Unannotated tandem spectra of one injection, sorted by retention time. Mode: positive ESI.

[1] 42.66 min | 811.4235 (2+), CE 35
- 666.246 [124]
- 679.970 [156]
- 680.598 [503]
- 722.786 [93]
- 736.742 [999]
- 737.587 [333]
- 788.336 [173]
- 1164.596 [95]
- 1165.488 [163]
- 1222.498 [88]

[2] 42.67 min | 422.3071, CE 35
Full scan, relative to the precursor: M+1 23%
- 144.133 [797]
- 182.226 [142]
- 184.193 [126]
- 224.197 [141]
- 238.185 [207]
- 312.149 [112]
- 338.201 [182]
- 352.273 [240]
- 376.354 [133]
- 404.390 [999]

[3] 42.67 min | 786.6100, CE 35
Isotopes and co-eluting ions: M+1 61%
- 478.429 [136]
- 502.516 [658]
- 503.385 [141]
- 524.285 [252]
- 548.232 [197]
- 553.746 [999]
- 645.339 [341]
- 658.199 [293]
- 750.600 [139]
- 768.358 [218]

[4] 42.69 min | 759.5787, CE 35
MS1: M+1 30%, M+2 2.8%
- 478.515 [599]
- 479.525 [222]
- 495.907 [220]
- 496.569 [252]
- 497.465 [999]
- 502.463 [620]
- 503.474 [619]
- 520.359 [178]
- 535.178 [324]
- 577.589 [214]

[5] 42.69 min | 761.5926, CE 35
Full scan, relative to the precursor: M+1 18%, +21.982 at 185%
- 427.316 [488]
- 478.699 [760]
- 504.492 [876]
- 505.418 [999]
- 557.155 [355]
- 576.383 [527]
- 584.781 [412]
- 620.479 [580]
- 665.935 [340]
- 743.372 [412]

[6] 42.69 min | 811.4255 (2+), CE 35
- 666.350 [102]
- 680.350 [635]
- 723.004 [167]
- 736.819 [999]
- 737.608 [232]
- 788.558 [231]
- 794.021 [117]
- 1164.429 [64]
- 1165.498 [187]
- 1222.543 [89]

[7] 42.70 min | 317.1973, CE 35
- 99.126 [580]
- 127.050 [154]
- 135.138 [169]
- 137.153 [95]
- 145.151 [73]
- 153.126 [999]
- 155.135 [85]
- 251.163 [802]
- 280.961 [63]
- 299.029 [198]

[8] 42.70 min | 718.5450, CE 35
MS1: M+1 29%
- 577.401 [999]

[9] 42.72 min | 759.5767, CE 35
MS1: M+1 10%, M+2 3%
- 478.463 [481]
- 496.380 [999]
- 497.432 [710]
- 502.276 [622]
- 503.304 [453]
- 506.553 [129]
- 520.349 [206]
- 575.367 [221]
- 576.534 [210]
- 618.448 [753]

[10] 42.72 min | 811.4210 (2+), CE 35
- 666.174 [108]
- 680.194 [387]
- 680.950 [193]
- 722.764 [95]
- 736.305 [115]
- 737.057 [999]
- 788.331 [137]
- 789.075 [101]
- 1165.507 [177]
- 1222.507 [92]

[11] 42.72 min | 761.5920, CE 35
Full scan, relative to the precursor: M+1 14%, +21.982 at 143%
- 399.232 [765]
- 479.266 [460]
- 494.987 [802]
- 496.329 [372]
- 497.481 [999]
- 498.954 [508]
- 553.323 [434]
- 577.943 [423]
- 655.221 [628]
- 663.147 [378]

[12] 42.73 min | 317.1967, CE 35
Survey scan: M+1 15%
- 97.096 [50]
- 99.075 [610]
- 127.126 [136]
- 137.141 [55]
- 145.028 [54]
- 153.059 [999]
- 155.079 [117]
- 250.948 [939]
- 281.026 [68]
- 299.130 [186]

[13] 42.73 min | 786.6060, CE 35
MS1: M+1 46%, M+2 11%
- 439.493 [521]
- 478.242 [387]
- 502.387 [999]
- 503.542 [386]
- 506.491 [320]
- 553.683 [812]
- 555.325 [593]
- 645.395 [276]
- 768.164 [898]
- 768.926 [258]

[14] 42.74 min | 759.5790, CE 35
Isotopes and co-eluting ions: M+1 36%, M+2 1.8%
- 455.479 [172]
- 478.403 [158]
- 496.488 [999]
- 497.578 [372]
- 502.444 [955]
- 503.549 [381]
- 520.279 [357]
- 521.143 [156]
- 570.971 [143]
- 629.171 [161]

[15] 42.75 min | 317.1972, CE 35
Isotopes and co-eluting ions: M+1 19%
- 99.047 [569]
- 127.140 [152]
- 135.131 [167]
- 137.163 [70]
- 145.139 [78]
- 153.074 [999]
- 155.085 [116]
- 251.221 [718]
- 280.852 [105]
- 299.154 [198]

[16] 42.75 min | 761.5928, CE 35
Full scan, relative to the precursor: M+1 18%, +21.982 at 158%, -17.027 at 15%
- 479.337 [999]
- 481.272 [316]
- 496.102 [490]
- 497.349 [404]
- 498.179 [561]
- 499.438 [310]
- 504.254 [701]
- 505.315 [460]
- 602.863 [359]
- 743.596 [326]

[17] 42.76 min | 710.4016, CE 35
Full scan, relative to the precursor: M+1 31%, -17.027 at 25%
- 251.060 [42]
- 299.140 [21]
- 317.084 [999]
- 393.957 [21]
- 597.431 [39]
- 598.604 [71]
- 674.874 [24]

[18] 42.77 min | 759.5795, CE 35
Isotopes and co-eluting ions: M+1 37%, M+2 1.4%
- 478.441 [497]
- 479.252 [125]
- 496.471 [299]
- 497.453 [327]
- 502.236 [999]
- 503.128 [103]
- 575.408 [198]
- 577.935 [89]
- 579.384 [75]
- 616.626 [110]

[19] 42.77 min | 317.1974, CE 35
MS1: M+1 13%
- 97.101 [63]
- 109.036 [24]
- 127.053 [152]
- 145.132 [72]
- 153.048 [999]
- 155.058 [107]
- 251.006 [995]
- 281.201 [36]
- 299.094 [158]

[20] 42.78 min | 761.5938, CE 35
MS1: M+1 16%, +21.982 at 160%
- 399.254 [366]
- 441.398 [999]
- 479.368 [283]
- 496.242 [386]
- 497.474 [558]
- 504.438 [260]
- 533.603 [218]
- 576.714 [313]
- 710.993 [273]
- 744.490 [282]

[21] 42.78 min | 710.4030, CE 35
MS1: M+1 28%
- 271.134 [33]
- 317.063 [999]
- 358.817 [30]
- 393.994 [23]
- 597.418 [28]
- 598.371 [69]
- 674.495 [30]
- 675.131 [22]

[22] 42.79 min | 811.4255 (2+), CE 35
- 666.202 [126]
- 680.247 [420]
- 681.020 [133]
- 722.766 [110]
- 736.929 [999]
- 788.452 [201]
- 793.580 [88]
- 1066.455 [79]
- 1165.531 [162]
- 1222.537 [64]

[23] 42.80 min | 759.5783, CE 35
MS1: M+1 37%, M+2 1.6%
- 478.277 [319]
- 496.440 [209]
- 497.521 [981]
- 502.354 [999]
- 503.308 [431]
- 521.080 [314]
- 602.015 [493]
- 661.104 [299]
- 699.424 [237]
- 723.221 [223]

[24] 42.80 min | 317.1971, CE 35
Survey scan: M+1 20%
- 97.091 [54]
- 99.124 [515]
- 127.053 [124]
- 135.163 [126]
- 137.122 [69]
- 145.134 [54]
- 153.126 [999]
- 250.988 [952]
- 280.860 [77]
- 298.935 [168]

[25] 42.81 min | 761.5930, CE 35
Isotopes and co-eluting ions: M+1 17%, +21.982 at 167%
- 315.203 [266]
- 350.757 [234]
- 478.531 [226]
- 479.456 [354]
- 496.402 [702]
- 497.410 [999]
- 504.381 [454]
- 505.481 [781]
- 547.397 [270]
- 576.531 [342]

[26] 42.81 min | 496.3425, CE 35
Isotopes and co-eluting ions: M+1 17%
- 184.036 [359]
- 478.333 [999]

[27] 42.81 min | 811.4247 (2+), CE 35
- 666.198 [136]
- 679.774 [92]
- 680.471 [580]
- 723.166 [146]
- 736.786 [999]
- 737.460 [310]
- 788.542 [253]
- 1164.509 [98]
- 1165.552 [206]
- 1222.409 [91]

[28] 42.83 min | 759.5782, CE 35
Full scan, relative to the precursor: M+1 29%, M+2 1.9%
- 390.778 [116]
- 478.474 [622]
- 479.560 [575]
- 496.361 [543]
- 502.310 [999]
- 503.240 [438]
- 520.217 [187]
- 575.359 [219]
- 576.497 [264]
- 741.961 [125]

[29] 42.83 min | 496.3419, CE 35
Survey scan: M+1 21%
- 184.036 [384]
- 478.335 [999]

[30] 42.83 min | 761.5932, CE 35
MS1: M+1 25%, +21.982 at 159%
- 464.944 [251]
- 479.389 [232]
- 496.205 [231]
- 496.847 [370]
- 504.987 [757]
- 523.264 [218]
- 576.629 [999]
- 578.505 [360]
- 619.483 [264]
- 655.083 [367]

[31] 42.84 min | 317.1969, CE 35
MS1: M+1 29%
- 99.087 [484]
- 109.078 [46]
- 127.118 [173]
- 137.159 [61]
- 145.042 [86]
- 153.134 [999]
- 155.127 [92]
- 251.034 [918]
- 281.031 [78]
- 299.034 [211]

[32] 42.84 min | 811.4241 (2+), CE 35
- 666.212 [139]
- 680.195 [470]
- 681.001 [165]
- 722.750 [137]
- 736.784 [999]
- 737.475 [324]
- 788.311 [185]
- 789.094 [98]
- 793.600 [117]
- 1165.494 [219]

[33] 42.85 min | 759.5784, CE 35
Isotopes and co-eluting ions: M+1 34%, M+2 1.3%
- 478.501 [253]
- 479.343 [210]
- 496.585 [879]
- 497.478 [165]
- 502.261 [999]
- 503.345 [595]
- 521.407 [89]
- 576.588 [148]
- 621.688 [97]
- 713.546 [115]

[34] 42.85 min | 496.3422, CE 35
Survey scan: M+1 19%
- 184.065 [377]
- 478.341 [999]

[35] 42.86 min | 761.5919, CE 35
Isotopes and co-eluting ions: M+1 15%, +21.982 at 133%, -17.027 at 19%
- 399.420 [413]
- 478.381 [604]
- 483.065 [327]
- 496.312 [410]
- 503.373 [349]
- 505.743 [999]
- 524.474 [340]
- 576.457 [807]
- 700.177 [346]
- 742.943 [429]

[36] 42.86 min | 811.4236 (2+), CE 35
- 666.255 [83]
- 680.243 [404]
- 680.954 [120]
- 722.877 [104]
- 736.950 [999]
- 788.484 [174]
- 793.525 [52]
- 1066.445 [51]
- 1165.498 [150]
- 1222.503 [58]

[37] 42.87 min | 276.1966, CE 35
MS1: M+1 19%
- 136.089 [68]
- 174.192 [72]
- 181.141 [61]
- 207.190 [63]
- 209.954 [130]
- 212.021 [240]
- 233.063 [62]
- 234.110 [74]
- 248.081 [999]
- 266.914 [223]

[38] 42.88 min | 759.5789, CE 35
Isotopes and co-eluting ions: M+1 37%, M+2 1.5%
- 478.540 [260]
- 479.435 [419]
- 496.366 [999]
- 502.472 [792]
- 503.517 [200]
- 575.322 [120]
- 576.639 [214]
- 609.600 [175]
- 738.325 [186]
- 742.542 [149]

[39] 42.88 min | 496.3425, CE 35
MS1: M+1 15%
- 184.086 [383]
- 478.326 [999]

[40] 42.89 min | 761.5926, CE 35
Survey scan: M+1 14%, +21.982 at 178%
- 381.055 [429]
- 478.420 [668]
- 496.578 [358]
- 505.424 [999]
- 522.655 [509]
- 548.287 [349]
- 576.342 [330]
- 687.285 [380]
- 743.732 [637]
- 744.629 [699]

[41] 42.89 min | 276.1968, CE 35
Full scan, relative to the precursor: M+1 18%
- 86.035 [119]
- 87.872 [55]
- 212.172 [60]
- 215.137 [58]
- 232.898 [57]
- 234.018 [234]
- 240.147 [131]
- 248.129 [999]
- 265.011 [87]
- 266.770 [169]

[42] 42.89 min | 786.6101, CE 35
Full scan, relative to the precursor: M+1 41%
- 478.570 [509]
- 502.405 [714]
- 503.369 [321]
- 504.324 [211]
- 506.507 [284]
- 524.520 [237]
- 553.790 [999]
- 645.515 [603]
- 734.342 [346]
- 767.989 [214]

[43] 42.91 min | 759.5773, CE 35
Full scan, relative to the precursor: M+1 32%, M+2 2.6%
- 478.315 [144]
- 479.526 [281]
- 496.526 [727]
- 497.424 [294]
- 502.877 [999]
- 506.394 [169]
- 525.186 [206]
- 574.830 [69]
- 576.644 [147]
- 741.254 [119]

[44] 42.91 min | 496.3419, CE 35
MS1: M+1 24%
- 184.125 [386]
- 478.362 [999]

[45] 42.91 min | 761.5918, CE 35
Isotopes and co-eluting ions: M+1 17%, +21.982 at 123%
- 441.523 [292]
- 478.228 [260]
- 479.293 [564]
- 496.264 [840]
- 498.289 [451]
- 504.448 [378]
- 522.340 [365]
- 611.701 [298]
- 681.230 [281]
- 744.069 [999]

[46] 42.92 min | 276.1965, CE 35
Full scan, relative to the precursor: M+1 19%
- 170.192 [66]
- 202.193 [41]
- 211.226 [86]
- 216.140 [74]
- 221.182 [98]
- 234.124 [161]
- 240.059 [47]
- 248.216 [999]
- 258.246 [171]
- 267.011 [44]

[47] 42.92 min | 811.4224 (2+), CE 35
- 666.203 [136]
- 680.274 [521]
- 680.986 [196]
- 722.963 [138]
- 736.776 [999]
- 737.483 [398]
- 788.547 [266]
- 1164.472 [101]
- 1165.512 [206]
- 1222.509 [94]

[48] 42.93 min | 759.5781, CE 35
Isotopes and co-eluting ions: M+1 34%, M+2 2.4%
- 418.854 [189]
- 478.174 [132]
- 479.774 [189]
- 483.736 [175]
- 496.332 [999]
- 497.348 [620]
- 502.563 [818]
- 520.228 [173]
- 521.071 [141]
- 618.774 [295]

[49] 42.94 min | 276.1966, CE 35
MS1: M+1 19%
- 156.046 [36]
- 168.038 [40]
- 188.915 [114]
- 216.220 [22]
- 233.962 [52]
- 248.270 [999]
- 258.006 [96]

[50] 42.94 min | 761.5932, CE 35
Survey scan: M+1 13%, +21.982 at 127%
- 478.362 [171]
- 479.315 [375]
- 488.240 [999]
- 496.437 [243]
- 497.456 [662]
- 499.360 [154]
- 504.432 [220]
- 505.480 [245]
- 569.284 [193]
- 681.592 [159]

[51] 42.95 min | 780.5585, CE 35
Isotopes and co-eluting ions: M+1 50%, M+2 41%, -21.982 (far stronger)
- 575.417 [31]
- 597.467 [281]
- 721.307 [999]

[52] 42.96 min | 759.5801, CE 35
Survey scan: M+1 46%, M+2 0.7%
- 267.077 [125]
- 455.389 [202]
- 478.023 [84]
- 478.709 [97]
- 496.477 [412]
- 497.304 [272]
- 502.410 [999]
- 520.683 [103]
- 574.577 [215]
- 576.313 [117]

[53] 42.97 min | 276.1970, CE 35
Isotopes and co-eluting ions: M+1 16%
- 189.096 [170]
- 240.191 [25]
- 248.203 [999]
- 258.123 [65]

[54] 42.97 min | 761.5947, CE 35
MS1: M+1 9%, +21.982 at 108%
- 478.301 [293]
- 481.399 [239]
- 488.358 [999]
- 496.232 [374]
- 497.099 [248]
- 504.264 [247]
- 505.180 [444]
- 507.600 [254]
- 576.665 [586]
- 687.484 [234]

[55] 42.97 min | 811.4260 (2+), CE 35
- 666.201 [155]
- 680.258 [402]
- 681.002 [154]
- 722.740 [118]
- 736.757 [999]
- 737.480 [371]
- 788.506 [228]
- 793.619 [101]
- 1066.464 [91]
- 1165.484 [180]

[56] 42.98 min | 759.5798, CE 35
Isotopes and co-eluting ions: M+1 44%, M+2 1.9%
- 281.175 [556]
- 464.968 [144]
- 478.439 [411]
- 496.463 [587]
- 497.072 [531]
- 498.400 [143]
- 503.497 [999]
- 520.430 [232]
- 576.523 [131]
- 713.318 [434]

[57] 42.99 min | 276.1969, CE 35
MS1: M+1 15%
- 109.069 [21]
- 189.108 [179]
- 217.257 [40]
- 248.209 [999]
- 258.262 [41]

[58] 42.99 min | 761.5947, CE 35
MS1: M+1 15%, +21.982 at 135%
- 217.197 [185]
- 349.232 [195]
- 478.449 [332]
- 481.305 [386]
- 497.401 [590]
- 504.492 [999]
- 576.359 [526]
- 578.452 [181]
- 681.428 [223]
- 743.676 [263]

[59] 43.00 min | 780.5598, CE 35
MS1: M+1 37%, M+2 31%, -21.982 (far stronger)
- 575.449 [24]
- 597.534 [264]
- 721.335 [999]

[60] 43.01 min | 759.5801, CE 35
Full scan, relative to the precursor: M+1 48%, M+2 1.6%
- 320.231 [152]
- 443.391 [84]
- 478.709 [278]
- 479.485 [149]
- 491.351 [101]
- 496.357 [472]
- 497.326 [500]
- 502.193 [816]
- 503.325 [999]
- 520.611 [245]

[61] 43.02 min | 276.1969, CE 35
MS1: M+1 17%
- 189.172 [196]
- 235.258 [25]
- 248.258 [999]

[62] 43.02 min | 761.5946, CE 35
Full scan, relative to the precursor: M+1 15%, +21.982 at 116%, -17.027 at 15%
- 444.972 [310]
- 479.206 [374]
- 480.472 [375]
- 481.476 [336]
- 488.360 [999]
- 496.275 [393]
- 504.354 [325]
- 505.345 [443]
- 578.336 [297]
- 715.107 [330]

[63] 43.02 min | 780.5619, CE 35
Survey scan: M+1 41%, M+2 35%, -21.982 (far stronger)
- 575.504 [23]
- 597.534 [250]
- 721.326 [999]

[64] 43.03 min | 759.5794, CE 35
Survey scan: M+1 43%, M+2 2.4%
- 478.477 [105]
- 495.872 [95]
- 496.474 [999]
- 497.604 [107]
- 502.445 [750]
- 503.300 [413]
- 521.647 [223]
- 523.048 [135]
- 618.179 [116]
- 741.508 [217]

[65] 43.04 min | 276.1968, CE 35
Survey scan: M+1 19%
- 210.130 [203]
- 212.185 [162]
- 217.218 [181]
- 227.132 [65]
- 234.161 [204]
- 248.197 [999]
- 249.211 [68]
- 255.102 [130]
- 257.861 [96]
- 259.245 [144]

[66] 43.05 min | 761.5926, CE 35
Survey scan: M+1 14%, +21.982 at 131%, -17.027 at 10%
- 265.309 [613]
- 348.909 [519]
- 478.001 [484]
- 496.415 [595]
- 497.474 [954]
- 498.657 [970]
- 504.348 [999]
- 505.432 [667]
- 548.199 [605]
- 621.205 [776]

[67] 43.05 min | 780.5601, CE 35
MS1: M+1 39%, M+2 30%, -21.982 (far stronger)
- 575.455 [28]
- 597.455 [273]
- 721.297 [999]

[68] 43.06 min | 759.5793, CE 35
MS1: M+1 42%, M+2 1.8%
- 478.406 [143]
- 496.376 [711]
- 497.242 [653]
- 498.550 [152]
- 499.431 [275]
- 502.383 [510]
- 503.439 [999]
- 575.618 [239]
- 618.745 [393]
- 727.559 [260]

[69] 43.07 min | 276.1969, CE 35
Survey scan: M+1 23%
- 108.902 [24]
- 153.957 [29]
- 169.895 [32]
- 189.044 [107]
- 197.071 [21]
- 234.183 [21]
- 248.239 [999]
- 258.325 [54]
- 259.298 [31]
- 266.965 [47]

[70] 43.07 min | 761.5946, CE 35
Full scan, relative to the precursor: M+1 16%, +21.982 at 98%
- 423.975 [295]
- 496.108 [910]
- 497.405 [999]
- 503.450 [288]
- 504.398 [376]
- 537.464 [362]
- 576.433 [359]
- 650.692 [345]
- 663.846 [377]
- 742.992 [241]

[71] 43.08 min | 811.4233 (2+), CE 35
- 666.190 [107]
- 680.213 [422]
- 680.990 [172]
- 722.783 [136]
- 736.298 [104]
- 736.956 [999]
- 788.619 [217]
- 793.545 [106]
- 1164.664 [85]
- 1165.519 [133]

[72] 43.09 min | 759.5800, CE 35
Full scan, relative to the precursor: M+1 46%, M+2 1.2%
- 405.322 [140]
- 478.398 [458]
- 479.417 [474]
- 496.378 [568]
- 497.594 [999]
- 502.243 [785]
- 503.375 [965]
- 521.231 [194]
- 618.425 [165]
- 683.423 [278]

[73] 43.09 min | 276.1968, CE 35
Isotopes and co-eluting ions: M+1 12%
- 210.153 [140]
- 211.945 [44]
- 229.908 [52]
- 234.049 [60]
- 240.234 [121]
- 248.104 [999]
- 248.729 [61]
- 258.225 [64]
- 260.069 [52]
- 266.791 [109]

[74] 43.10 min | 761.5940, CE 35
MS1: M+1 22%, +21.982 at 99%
- 390.179 [197]
- 478.488 [606]
- 479.478 [254]
- 488.378 [168]
- 496.372 [294]
- 499.314 [188]
- 505.529 [999]
- 576.497 [545]
- 578.154 [214]
- 701.939 [260]

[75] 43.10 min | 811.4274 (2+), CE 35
- 666.177 [112]
- 680.229 [344]
- 680.989 [122]
- 722.926 [125]
- 736.914 [999]
- 788.289 [93]
- 788.992 [100]
- 793.638 [74]
- 1165.487 [124]
- 1222.535 [66]

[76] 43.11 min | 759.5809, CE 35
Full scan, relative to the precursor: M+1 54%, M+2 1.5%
- 478.363 [167]
- 479.489 [611]
- 483.501 [60]
- 496.285 [534]
- 497.395 [461]
- 502.406 [999]
- 503.445 [642]
- 520.274 [67]
- 723.973 [183]
- 735.281 [187]

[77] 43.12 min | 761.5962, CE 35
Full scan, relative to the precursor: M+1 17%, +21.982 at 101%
- 478.719 [563]
- 482.908 [260]
- 496.187 [238]
- 502.886 [356]
- 504.408 [569]
- 505.592 [394]
- 576.594 [999]
- 680.432 [492]
- 683.600 [568]
- 693.858 [241]

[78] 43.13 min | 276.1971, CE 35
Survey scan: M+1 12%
- 168.117 [34]
- 184.021 [57]
- 188.892 [102]
- 210.146 [66]
- 212.047 [76]
- 213.145 [22]
- 217.264 [24]
- 220.186 [35]
- 234.118 [90]
- 248.167 [999]

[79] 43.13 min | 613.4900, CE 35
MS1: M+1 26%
- 335.340 [85]
- 337.229 [95]
- 448.184 [243]
- 489.411 [123]
- 503.402 [187]
- 521.442 [531]
- 529.444 [96]
- 539.457 [244]
- 543.336 [82]
- 595.489 [999]

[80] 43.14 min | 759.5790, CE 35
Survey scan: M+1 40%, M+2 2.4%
- 444.195 [149]
- 478.531 [390]
- 496.101 [718]
- 497.378 [611]
- 502.519 [420]
- 503.251 [999]
- 521.645 [215]
- 575.802 [560]
- 596.893 [104]
- 618.355 [233]

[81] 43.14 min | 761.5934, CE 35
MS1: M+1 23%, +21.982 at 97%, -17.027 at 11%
- 417.679 [543]
- 465.128 [485]
- 478.390 [418]
- 479.534 [536]
- 496.459 [636]
- 497.347 [999]
- 499.584 [655]
- 504.446 [336]
- 505.456 [618]
- 548.521 [474]

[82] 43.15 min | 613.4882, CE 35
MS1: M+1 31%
- 335.323 [118]
- 337.293 [101]
- 448.085 [238]
- 489.406 [119]
- 503.378 [209]
- 521.517 [539]
- 539.391 [252]
- 543.460 [86]
- 557.313 [88]
- 595.478 [999]

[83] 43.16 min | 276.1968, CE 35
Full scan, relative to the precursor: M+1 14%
- 189.104 [273]
- 202.949 [47]
- 210.107 [97]
- 217.177 [72]
- 220.135 [76]
- 232.103 [75]
- 233.973 [124]
- 248.187 [999]
- 258.250 [114]
- 262.288 [72]

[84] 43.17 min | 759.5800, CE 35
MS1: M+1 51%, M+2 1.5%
- 462.462 [142]
- 478.491 [655]
- 479.453 [120]
- 496.658 [365]
- 497.494 [564]
- 502.707 [999]
- 503.576 [396]
- 520.364 [170]
- 576.352 [476]
- 619.395 [127]

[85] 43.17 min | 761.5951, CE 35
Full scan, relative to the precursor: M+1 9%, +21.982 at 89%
- 402.030 [682]
- 478.584 [538]
- 479.273 [999]
- 496.583 [934]
- 504.263 [890]
- 505.292 [965]
- 523.248 [450]
- 576.115 [342]
- 600.273 [351]
- 681.569 [429]

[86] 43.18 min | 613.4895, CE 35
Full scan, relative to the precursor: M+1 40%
- 335.363 [122]
- 337.338 [102]
- 447.737 [119]
- 448.418 [142]
- 503.478 [178]
- 521.493 [465]
- 539.478 [208]
- 543.304 [85]
- 557.440 [84]
- 595.395 [999]

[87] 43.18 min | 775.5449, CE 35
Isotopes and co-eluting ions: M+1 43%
- 317.337 [74]
- 465.244 [193]
- 466.258 [132]
- 551.349 [162]
- 613.532 [999]
- 631.480 [91]
- 677.300 [109]
- 701.850 [195]
- 739.445 [75]
- 757.229 [149]

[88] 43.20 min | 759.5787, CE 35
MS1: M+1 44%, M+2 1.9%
- 478.174 [538]
- 479.267 [340]
- 496.267 [440]
- 497.797 [155]
- 502.348 [297]
- 503.459 [999]
- 505.482 [225]
- 576.454 [242]
- 579.453 [167]
- 597.320 [285]

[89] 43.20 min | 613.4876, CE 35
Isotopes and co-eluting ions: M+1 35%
- 335.399 [110]
- 337.301 [109]
- 448.347 [220]
- 489.469 [95]
- 503.437 [231]
- 521.478 [484]
- 539.465 [220]
- 557.432 [78]
- 577.464 [79]
- 595.383 [999]

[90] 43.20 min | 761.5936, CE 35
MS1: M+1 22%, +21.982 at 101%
- 356.419 [338]
- 478.393 [569]
- 496.242 [999]
- 497.216 [879]
- 505.546 [653]
- 519.112 [233]
- 547.109 [257]
- 578.516 [374]
- 651.424 [300]
- 681.852 [399]

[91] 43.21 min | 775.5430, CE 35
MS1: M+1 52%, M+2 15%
- 465.341 [324]
- 469.342 [235]
- 551.438 [287]
- 595.265 [282]
- 613.501 [999]
- 645.357 [280]
- 683.851 [308]
- 702.094 [254]
- 739.333 [466]
- 757.517 [792]

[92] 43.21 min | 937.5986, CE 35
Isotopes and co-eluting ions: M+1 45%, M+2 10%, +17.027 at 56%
- 319.120 [346]
- 372.738 [679]
- 416.896 [310]
- 683.339 [519]
- 772.683 [372]
- 821.116 [295]
- 829.474 [546]
- 890.378 [518]
- 908.953 [879]
- 919.651 [999]

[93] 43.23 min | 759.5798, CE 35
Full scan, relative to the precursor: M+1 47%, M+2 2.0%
- 478.217 [138]
- 479.401 [571]
- 496.310 [999]
- 502.440 [195]
- 503.325 [138]
- 521.397 [256]
- 576.501 [236]
- 587.070 [114]
- 598.464 [520]
- 687.180 [146]

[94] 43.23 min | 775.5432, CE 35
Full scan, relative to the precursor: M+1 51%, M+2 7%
- 465.387 [140]
- 551.333 [167]
- 613.487 [999]
- 645.455 [85]
- 693.709 [188]
- 695.743 [89]
- 701.735 [355]
- 721.343 [104]
- 739.443 [188]
- 757.340 [365]

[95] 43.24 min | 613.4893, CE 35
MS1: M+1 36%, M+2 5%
- 335.352 [120]
- 337.211 [93]
- 448.283 [119]
- 489.451 [121]
- 503.378 [247]
- 521.418 [439]
- 539.546 [248]
- 543.434 [112]
- 557.424 [91]
- 595.455 [999]

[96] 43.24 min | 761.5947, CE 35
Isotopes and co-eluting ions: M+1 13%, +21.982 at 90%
- 252.272 [506]
- 478.832 [522]
- 496.590 [999]
- 497.587 [330]
- 498.477 [609]
- 550.224 [291]
- 576.918 [302]
- 578.237 [614]
- 637.246 [305]
- 743.871 [489]

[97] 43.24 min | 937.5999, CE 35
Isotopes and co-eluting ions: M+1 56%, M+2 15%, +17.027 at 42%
- 417.117 [626]
- 621.067 [371]
- 677.179 [221]
- 805.728 [220]
- 819.810 [736]
- 832.008 [999]
- 834.594 [646]
- 839.713 [695]
- 905.437 [340]
- 909.638 [610]

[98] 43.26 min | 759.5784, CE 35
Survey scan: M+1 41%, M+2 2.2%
- 355.235 [540]
- 435.435 [302]
- 478.398 [470]
- 479.233 [352]
- 497.442 [407]
- 502.680 [999]
- 503.358 [448]
- 574.568 [78]
- 605.121 [105]
- 621.553 [230]

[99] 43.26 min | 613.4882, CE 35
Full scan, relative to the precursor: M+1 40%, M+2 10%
- 335.277 [96]
- 337.359 [100]
- 448.325 [146]
- 489.375 [88]
- 503.352 [187]
- 517.371 [81]
- 521.523 [493]
- 529.268 [79]
- 539.364 [275]
- 595.449 [999]

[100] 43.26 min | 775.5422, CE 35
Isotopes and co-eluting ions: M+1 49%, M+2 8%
- 311.151 [180]
- 465.438 [195]
- 551.531 [126]
- 613.447 [999]
- 645.173 [180]
- 649.691 [130]
- 663.673 [245]
- 721.442 [143]
- 739.288 [219]
- 757.402 [826]

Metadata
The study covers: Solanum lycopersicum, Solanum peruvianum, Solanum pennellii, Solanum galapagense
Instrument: LTQ-FT (Thermo Fisher Scientific)
Sample: organism: Solanum habrochaites; tissue: fruit; cultivar: LA1777
Project: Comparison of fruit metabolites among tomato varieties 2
